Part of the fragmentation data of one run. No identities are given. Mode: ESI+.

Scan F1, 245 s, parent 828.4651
strong (>30%): 828.464
medium (5-30%): 89.059 133.083 177.094 215.141 216.129 614.329 714.635 784.201 821.652

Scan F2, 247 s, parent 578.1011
strong (>30%): 89.059 124.081 133.086 177.112
medium (5-30%): 102.068 146.093 166.091 199.126 221.139 265.160

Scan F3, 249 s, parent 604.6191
strong (>30%): 89.058 124.080 133.086 144.077 177.112 199.135 221.137
medium (5-30%): 155.101 168.106 265.166

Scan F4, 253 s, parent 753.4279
strong (>30%): 753.428
medium (5-30%): 89.059 133.093 167.056 177.113 259.151 285.000 465.041 575.274 675.711

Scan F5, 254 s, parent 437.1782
strong (>30%): 437.181
medium (5-30%): 175.118 235.132 295.153 317.134 377.152 378.163
weak (<5%): 236.138 397.680 420.261

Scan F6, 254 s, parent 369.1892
strong (>30%): 369.188
medium (5-30%): 85.063 133.103 227.166 243.135 269.950 314.003 345.168 367.173 367.214

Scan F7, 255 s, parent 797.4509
strong (>30%): 797.450
medium (5-30%): 81.071 123.042 155.103 229.145 305.180 343.140 437.183 671.901 794.530

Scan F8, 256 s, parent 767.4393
strong (>30%): 767.433
medium (5-30%): 119.091 131.086 199.130 320.182 595.334 709.403 763.265 764.963 765.440

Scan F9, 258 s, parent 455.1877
strong (>30%): 335.148 455.187
medium (5-30%): 110.103 150.093 176.114 275.127 369.164 395.033 395.174 453.323

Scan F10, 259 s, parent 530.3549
strong (>30%): 133.088 143.106 530.357
medium (5-30%): 80.056 87.045 89.058 177.113 221.140 309.192 513.321

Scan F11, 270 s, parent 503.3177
strong (>30%): 503.321
medium (5-30%): 93.062 107.086 135.094 144.073 160.051 163.118 201.130 283.164 294.157

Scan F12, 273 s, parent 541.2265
strong (>30%): 541.229
medium (5-30%): 89.060 129.072 133.089 215.133 299.195 301.141 481.207 534.783 539.216

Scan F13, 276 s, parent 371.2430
strong (>30%): 369.195 371.239
medium (5-30%): 81.066 95.047 109.066 115.051 175.119 237.151 247.943 349.016

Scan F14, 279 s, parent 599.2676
strong (>30%): 599.270
medium (5-30%): 87.046 89.058 133.086 146.093 177.110 349.198 362.277 483.277 540.242

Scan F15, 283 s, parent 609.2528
strong (>30%): 549.229 609.249
medium (5-30%): 133.090 139.111 171.132 311.234 471.239 489.210 607.349 607.405

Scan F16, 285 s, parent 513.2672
strong (>30%): 513.267
medium (5-30%): 142.078 275.184 355.700 454.241 484.779 511.250 511.331
weak (<5%): 84.959 507.451

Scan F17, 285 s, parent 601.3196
strong (>30%): 601.322
medium (5-30%): 177.117 189.166 479.218 540.252 599.256 599.322
weak (<5%): 143.066 147.118 151.075

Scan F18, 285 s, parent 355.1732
strong (>30%): 355.171
medium (5-30%): 111.113 128.992 133.063 185.030 294.165 295.130 323.244 328.995 353.197

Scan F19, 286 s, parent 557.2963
strong (>30%): 557.292
medium (5-30%): 103.074 124.084 173.116 177.114 283.036 542.399 554.241 555.222 555.279

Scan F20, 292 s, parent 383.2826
strong (>30%): 171.138
medium (5-30%): 172.141 365.253
weak (<5%): 133.091 147.118 321.167 366.254 381.190

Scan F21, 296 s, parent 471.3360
strong (>30%): 171.138
medium (5-30%): 172.141 453.306 454.309
weak (<5%): 89.059 133.086 303.218 469.205 471.332

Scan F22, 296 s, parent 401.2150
strong (>30%): 401.217
medium (5-30%): 275.113 343.207
weak (<5%): 135.120 171.015 175.153 257.101 281.205 325.207 353.247

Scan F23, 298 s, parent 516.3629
strong (>30%): 171.139
medium (5-30%): 172.141 497.333 498.336 514.361
weak (<5%): 89.059 133.086 177.112

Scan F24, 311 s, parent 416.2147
strong (>30%): 119.085
medium (5-30%): 120.089 135.080
weak (<5%): 107.085 117.070 129.054 133.064 136.084 147.068 281.140

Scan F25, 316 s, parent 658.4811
strong (>30%): 117.091 175.134 233.176
medium (5-30%): 99.080 133.086 291.214 343.132 357.146 655.328 656.321

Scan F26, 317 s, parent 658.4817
strong (>30%): 117.090 175.134
medium (5-30%): 115.077 118.095 233.176 291.216 349.259 357.145 407.297 658.489

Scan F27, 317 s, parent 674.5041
strong (>30%): 117.091 131.070 674.510
medium (5-30%): 103.074 157.079 175.133 247.154 291.218 487.728 657.493

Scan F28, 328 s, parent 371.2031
strong (>30%): 371.204
weak (<5%): 91.054 135.124 200.126 231.096 295.244 328.203 346.210 349.027 369.225

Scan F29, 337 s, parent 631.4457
strong (>30%): 199.170
medium (5-30%): 89.060 133.085 200.173 613.416 614.421 631.446
weak (<5%): 177.112

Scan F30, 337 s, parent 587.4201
strong (>30%): 199.170
medium (5-30%): 133.086 200.173 569.390 587.420
weak (<5%): 89.059 177.112 570.392

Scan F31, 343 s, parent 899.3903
strong (>30%): 897.411 899.397
medium (5-30%): 133.081 477.273 537.272 717.378 820.602 837.385 839.378 840.380

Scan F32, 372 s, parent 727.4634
strong (>30%): 227.201
medium (5-30%): 89.059 133.086 177.113 221.140 228.204 247.206 291.232 724.959 725.460

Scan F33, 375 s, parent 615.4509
strong (>30%): 227.201
medium (5-30%): 89.059 133.086 228.205 597.421 615.452
weak (<5%): 177.113 221.141 598.425

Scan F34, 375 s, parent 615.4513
strong (>30%): 227.201
medium (5-30%): 89.059 133.086 228.204 597.422 598.426 615.451
weak (<5%): 177.112 221.139

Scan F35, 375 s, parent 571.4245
strong (>30%): 227.201
medium (5-30%): 133.086 228.205 553.396 554.398 571.424
weak (<5%): 89.059 177.112

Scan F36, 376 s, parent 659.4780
strong (>30%): 227.201
medium (5-30%): 89.059 133.086 228.204 641.448 659.478
weak (<5%): 177.112 597.418 642.452

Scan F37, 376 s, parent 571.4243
strong (>30%): 227.201
medium (5-30%): 133.086 228.205 553.395 554.397 571.424
weak (<5%): 89.059 177.112

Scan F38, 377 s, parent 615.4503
strong (>30%): 227.201
medium (5-30%): 133.086 228.205 597.421 615.450
weak (<5%): 89.059 177.113 553.396 598.427

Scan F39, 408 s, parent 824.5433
strong (>30%): 824.543
weak (<5%): 255.232 256.236 595.330 820.591

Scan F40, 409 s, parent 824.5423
strong (>30%): 824.543
weak (<5%): 255.233 256.236 595.332 820.596

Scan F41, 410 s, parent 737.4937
strong (>30%): 735.487
medium (5-30%): 737.494

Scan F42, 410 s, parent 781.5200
strong (>30%): 779.513
medium (5-30%): 781.521

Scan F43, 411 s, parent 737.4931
strong (>30%): 735.487
medium (5-30%): 737.494

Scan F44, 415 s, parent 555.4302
strong (>30%): 255.232
medium (5-30%): 256.235 537.400 538.404 555.429
weak (<5%): 89.059 133.086

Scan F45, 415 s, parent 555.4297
strong (>30%): 255.233
medium (5-30%): 256.236 537.401 538.405 555.430
weak (<5%): 89.059 133.086

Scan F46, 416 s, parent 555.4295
strong (>30%): 255.232
medium (5-30%): 256.235 537.399 538.403 555.428
weak (<5%): 89.060 133.086

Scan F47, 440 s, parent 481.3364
strong (>30%): 283.264
medium (5-30%): 89.059 133.087 177.112 221.142 284.269
weak (<5%): 83.085 87.042 155.099 239.242

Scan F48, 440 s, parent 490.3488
strong (>30%): 283.264
medium (5-30%): 89.059 133.084 239.234 284.267 285.275
weak (<5%): 123.119 177.111 188.107 488.302

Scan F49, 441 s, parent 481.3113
strong (>30%): 283.263 481.307
medium (5-30%): 89.060 133.086 177.112 239.237 284.267
weak (<5%): 124.083 199.128 221.140

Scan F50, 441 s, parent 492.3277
strong (>30%): 283.264
medium (5-30%): 239.235 284.266
weak (<5%): 83.085 89.056 95.083 109.100 133.085 210.117 285.277

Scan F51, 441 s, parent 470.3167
strong (>30%): 283.263
medium (5-30%): 89.059 95.087 166.090 239.240 284.265 470.316
weak (<5%): 133.088 188.104 351.197

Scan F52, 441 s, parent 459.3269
strong (>30%): 133.085 283.263
medium (5-30%): 89.059 177.111 221.140 239.238 284.266
weak (<5%): 131.069 155.101 457.341

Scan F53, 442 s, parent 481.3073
strong (>30%): 283.264 481.307
medium (5-30%): 89.058 133.087 177.111 284.269
weak (<5%): 134.087 221.137 239.241 479.338

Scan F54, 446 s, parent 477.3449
strong (>30%): 255.231
medium (5-30%): 256.238 283.265 284.269
weak (<5%): 101.100 102.066 177.122 243.159 267.148 287.278

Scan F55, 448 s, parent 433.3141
strong (>30%): 255.232
medium (5-30%): 98.985 256.236
weak (<5%): 255.190 283.271 431.347

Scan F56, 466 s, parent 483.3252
strong (>30%): 481.352 483.329
medium (5-30%): 86.060 175.135 227.198 265.163 379.180 387.010 481.270 481.435

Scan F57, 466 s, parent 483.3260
strong (>30%): 481.349 483.329
medium (5-30%): 427.085 480.554 481.231 481.557
weak (<5%): 126.945 171.015 410.822 439.201

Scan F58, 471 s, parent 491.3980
strong (>30%): 297.283 311.294
medium (5-30%): 89.060 133.087 171.141 199.171 227.198 298.285 312.302 489.333

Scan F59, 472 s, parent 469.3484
strong (>30%): 469.352
medium (5-30%): 95.090 151.146 171.139 233.221 289.289 349.306 410.346 466.532 467.547

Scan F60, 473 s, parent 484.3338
strong (>30%): 311.297 312.300
medium (5-30%): 97.103 133.085 239.156 313.302 362.318 365.345 481.350 482.374

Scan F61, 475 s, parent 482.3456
strong (>30%): 311.295
medium (5-30%): 85.102 89.058 133.085 177.112 239.150 267.270 311.254 312.298 463.401

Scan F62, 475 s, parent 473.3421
strong (>30%): 133.085 311.295
medium (5-30%): 89.059 117.092 177.113 267.269 312.298 471.325
weak (<5%): 221.141 233.174

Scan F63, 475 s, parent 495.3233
strong (>30%): 311.296 495.323
medium (5-30%): 89.059 133.084 177.111 312.298
weak (<5%): 134.089 168.081 175.095 219.125

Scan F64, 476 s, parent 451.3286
strong (>30%): 311.297
medium (5-30%): 89.059 98.984 124.081 133.088 177.112 312.297
weak (<5%): 83.085 123.114 313.302

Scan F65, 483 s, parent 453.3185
strong (>30%): 453.318
medium (5-30%): 335.296 387.738 417.169
weak (<5%): 86.098 142.126 184.177 231.013 288.069

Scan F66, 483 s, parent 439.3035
strong (>30%): 439.304
medium (5-30%): 117.001 130.086 137.132 156.140 437.318
weak (<5%): 323.271 329.271 381.349 437.065

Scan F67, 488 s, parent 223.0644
strong (>30%): 156.988 176.115 200.975 207.032 223.066
medium (5-30%): 149.130 155.974 190.991 198.121 205.197

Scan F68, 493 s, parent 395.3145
strong (>30%): 395.310
medium (5-30%): 87.044 175.145 343.335 393.213 393.324
weak (<5%): 287.015 376.206

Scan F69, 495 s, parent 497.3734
strong (>30%): 494.566 495.566
medium (5-30%): 85.102 98.986 118.046 175.098 233.229 317.321 426.307 495.388

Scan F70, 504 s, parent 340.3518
strong (>30%): 338.344
medium (5-30%): 83.084 97.100 111.078 114.091 128.106 135.116 303.293 321.317 340.354

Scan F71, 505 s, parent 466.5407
strong (>30%): 466.537
medium (5-30%): 95.084 102.067 103.911 126.022 151.141 225.046 242.278 325.283 399.756

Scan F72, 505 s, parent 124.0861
strong (>30%): 124.086
medium (5-30%): 123.091
weak (<5%): 123.963

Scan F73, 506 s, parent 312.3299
strong (>30%): 312.328
medium (5-30%): 105.067 130.123 131.042 161.131 185.064 191.107 237.093 310.284 310.316

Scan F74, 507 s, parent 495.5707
strong (>30%): 98.985 495.572
medium (5-30%): 133.084 135.099 179.063 283.178 283.261 446.846 493.358 493.543

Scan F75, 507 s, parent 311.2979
strong (>30%): 311.294
medium (5-30%): 97.103 128.107 277.221 309.129
weak (<5%): 123.079 187.110 265.259 293.201 309.239

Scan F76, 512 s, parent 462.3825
strong (>30%): 311.295
medium (5-30%): 312.297 447.403 448.405
weak (<5%): 98.978 163.148 225.036 285.008 311.236 345.376

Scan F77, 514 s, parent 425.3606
strong (>30%): 423.311 425.363
weak (<5%): 87.044 123.101 148.091 208.100 240.240 247.252 411.343 423.167

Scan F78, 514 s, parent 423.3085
strong (>30%): 423.307
medium (5-30%): 421.349
weak (<5%): 88.047 115.075 137.132 193.199 228.202 240.150 405.406 420.476

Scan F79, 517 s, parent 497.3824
strong (>30%): 494.568 495.567 497.380
medium (5-30%): 98.983 111.116 495.288
weak (<5%): 171.137 317.320 319.333 400.282

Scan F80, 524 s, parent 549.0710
strong (>30%): 227.202 311.297
medium (5-30%): 99.083 117.089 146.111 199.174 233.182 278.999 282.283 312.294

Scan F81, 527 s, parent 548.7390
strong (>30%): 117.091 175.134
medium (5-30%): 115.074 146.113 178.165 227.197 233.177 282.281 291.213 311.291

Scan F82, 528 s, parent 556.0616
strong (>30%): 553.408 554.416
medium (5-30%): 117.090 175.133 186.123
weak (<5%): 99.078 157.104 201.808 204.153 233.172

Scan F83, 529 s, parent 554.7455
strong (>30%): 81.030 117.090 146.115 175.134 371.245
medium (5-30%): 186.128 215.149 227.198 233.170 313.194

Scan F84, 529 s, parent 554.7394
strong (>30%): 117.091 175.133
medium (5-30%): 81.032 137.108 204.156 215.143 227.203 233.177 292.221 545.363

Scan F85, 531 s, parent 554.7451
strong (>30%): 81.031 117.092 175.132 186.125 215.144 227.202 233.179
medium (5-30%): 157.125 291.211 389.252

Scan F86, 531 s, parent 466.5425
strong (>30%): 466.538
weak (<5%): 121.104 137.000 137.096 163.149 182.157 227.199 267.174 294.131 464.422

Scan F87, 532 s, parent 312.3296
strong (>30%): 312.325
medium (5-30%): 132.833 179.184 254.151 289.287 294.318 310.341

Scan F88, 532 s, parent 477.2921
strong (>30%): 98.984
medium (5-30%): 116.995 267.173 435.358 436.363
weak (<5%): 85.103 117.054 268.182 365.172 421.239

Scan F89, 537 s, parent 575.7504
strong (>30%): 117.091 175.133 572.415
medium (5-30%): 157.105 186.123 204.153 233.176 244.169 291.213 573.364

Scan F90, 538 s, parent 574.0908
strong (>30%): 117.091 175.133 233.176 571.412
medium (5-30%): 186.126 199.132 204.159 215.147 311.295 312.292

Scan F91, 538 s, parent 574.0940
strong (>30%): 117.091 175.133 233.175 571.412
medium (5-30%): 81.031 146.113 186.127 199.132 244.155 311.286

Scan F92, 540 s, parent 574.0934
strong (>30%): 117.090 175.133 233.178 571.417
medium (5-30%): 81.029 99.081 118.095 186.119 215.146 572.417

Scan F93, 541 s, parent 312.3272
strong (>30%): 84.079 115.060 156.173 267.143 268.303 272.292 293.273 310.326

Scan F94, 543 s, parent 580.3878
strong (>30%): 117.090 215.145 580.386
medium (5-30%): 160.108 186.126 227.200 233.173 244.165 282.278 341.320

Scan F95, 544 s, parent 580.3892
strong (>30%): 117.089 580.390
medium (5-30%): 81.032 99.081 101.058 167.116 186.126 227.196 233.177 255.233

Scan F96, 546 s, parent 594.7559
strong (>30%): 117.092 175.131
medium (5-30%): 108.084 186.128 233.176 244.167 283.262 310.310 311.298 327.339

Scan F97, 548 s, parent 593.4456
strong (>30%): 117.091 175.132 186.124 310.313
medium (5-30%): 87.046 99.079 115.076 215.143 233.179 311.292

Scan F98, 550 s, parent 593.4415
strong (>30%): 117.090 175.132
medium (5-30%): 81.029 146.111 186.123 233.179 244.164 310.308 311.297 327.337

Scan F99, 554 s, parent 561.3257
strong (>30%): 171.137 227.197 282.283 283.265 310.312 559.383 561.324
medium (5-30%): 172.142 175.133 284.267

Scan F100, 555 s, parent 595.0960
strong (>30%): 117.089 175.133 204.154 215.146 233.174 310.313
medium (5-30%): 87.043 244.165 311.297 312.300

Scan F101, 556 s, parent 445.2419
strong (>30%): 443.342 445.241
medium (5-30%): 87.048 149.024 155.012 249.255 347.170 363.281 399.221 443.285

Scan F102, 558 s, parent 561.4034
strong (>30%): 282.281 299.312 310.316 559.385
medium (5-30%): 83.084 281.299 309.322 311.318 327.334 559.525

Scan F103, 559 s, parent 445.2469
strong (>30%): 254.048 263.189 399.233 443.332
medium (5-30%): 89.060 98.060 133.102 207.119 209.136 443.371

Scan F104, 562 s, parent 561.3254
strong (>30%): 282.279 310.308 559.387 561.326
medium (5-30%): 124.087 281.295 309.328 311.322 327.337 559.720

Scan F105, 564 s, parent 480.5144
strong (>30%): 480.520
medium (5-30%): 98.984 100.990 143.090 228.230
weak (<5%): 103.035 147.112 177.094 284.261 471.545

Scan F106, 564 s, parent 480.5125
strong (>30%): 480.517
medium (5-30%): 87.043 98.983 100.988 436.367
weak (<5%): 143.104 177.106 256.263 288.814 435.357

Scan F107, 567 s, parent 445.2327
strong (>30%): 443.332
medium (5-30%): 129.069 233.167 249.188 286.004 333.095 357.171 401.280 426.394 429.391

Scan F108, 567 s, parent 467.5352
strong (>30%): 467.538
medium (5-30%): 85.071 89.061 227.202 243.277 267.136 367.144 421.303 429.381 444.541

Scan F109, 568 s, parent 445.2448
strong (>30%): 443.326 445.239
medium (5-30%): 89.058 95.082 138.139 153.092 193.099 265.252 443.236 443.263

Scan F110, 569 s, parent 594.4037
strong (>30%): 310.315 594.404
medium (5-30%): 87.043 283.260 309.287 309.322 311.286 311.314 499.391 591.363

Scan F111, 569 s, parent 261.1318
strong (>30%): 261.130
medium (5-30%): 83.081 249.886

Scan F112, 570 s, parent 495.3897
strong (>30%): 98.983
medium (5-30%): 116.995 255.232 267.172 268.174 297.151 435.326 435.356 436.366 493.221

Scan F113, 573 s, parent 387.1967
strong (>30%): 387.201
medium (5-30%): 82.946 124.855 248.232 340.339 341.206 370.309
weak (<5%): 159.117 267.229 385.226

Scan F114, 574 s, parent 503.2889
strong (>30%): 503.285
medium (5-30%): 117.090 130.131 207.112 304.185 310.283 367.296 399.243 457.278 501.354

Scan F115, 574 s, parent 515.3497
strong (>30%): 84.041 87.047 98.985 176.959 185.946 200.105 387.053 403.231 435.349 513.334

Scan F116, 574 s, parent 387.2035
strong (>30%): 387.198
medium (5-30%): 207.173 209.136 339.340 341.203 371.220 372.172 385.258

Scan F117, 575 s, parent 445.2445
strong (>30%): 443.336 445.239
medium (5-30%): 83.082 177.117 203.142 341.192 385.346 399.237 443.267 443.442

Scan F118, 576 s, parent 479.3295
strong (>30%): 98.984
medium (5-30%): 85.102 116.993 267.176 435.361 436.359 479.323
weak (<5%): 77.961 138.135 239.139

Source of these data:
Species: Homo sapiens
Acquired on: maXis
Study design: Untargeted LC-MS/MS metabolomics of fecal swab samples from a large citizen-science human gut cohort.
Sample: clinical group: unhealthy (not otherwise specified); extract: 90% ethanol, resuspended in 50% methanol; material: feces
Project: AmericanGut3K dataset
MassIVE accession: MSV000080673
